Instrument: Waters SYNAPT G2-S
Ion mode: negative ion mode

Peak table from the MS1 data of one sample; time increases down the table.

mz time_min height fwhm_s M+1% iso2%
539.251 9.01 3.2e3 5 - -
511.198 9.03 2.2e4 5 23 -
555.231 9.03 1.1e4 20 - -
515.243 9.03 5.4e3 9 - -
373.132 9.03 4.5e3 20 - -
731.275 9.03 3.6e3 7 - -
543.097 9.03 3.2e3 14 - -
245.012 9.03 3.2e3 18 - -
520.294 9.04 2.1e4 5 27 -
481.026 9.04 2.0e4 14 22 -
529.209 9.04 1.9e4 7 32 -
287.202 9.04 1.9e4 11 22 -
547.254 9.04 1.2e4 9 30 -
653.267 9.04 1.2e4 6 38 -
357.169 9.04 9.9e3 6 - -
329.140 9.04 9.1e3 9 - -
267.091 9.04 9.1e3 15 - -
657.314 9.04 4.3e3 5 - -
457.189 9.04 4.1e3 4 - -
759.235 9.04 4.0e3 9 - -
305.176 9.04 4.0e3 5 - -
465.068 9.04 3.9e3 13 - -
337.200 9.04 3.5e3 14 - -
387.004 9.06 3.0e4 14 19 16
169.123 9.06 1.2e4 4 - -
417.191 9.06 9.2e3 5 - -
601.211 9.06 6.6e3 5 - -
413.145 9.06 6.5e3 4 - -
597.166 9.06 6.3e3 9 - -
263.096 9.06 5.6e3 29 - -
485.077 9.06 5.3e3 20 - -
407.161 9.06 4.0e3 4 - -
148.052 9.06 3.9e3 23 - -
761.250 9.06 3.8e3 9 - -
763.264 9.06 3.6e3 13 - -
345.172 9.08 3.0e4 7 31 -
193.035 9.08 2.5e4 6 - -
367.213 9.08 2.3e4 5 24 -
275.165 9.08 2.0e4 4 - -
279.160 9.08 1.7e4 4 - -
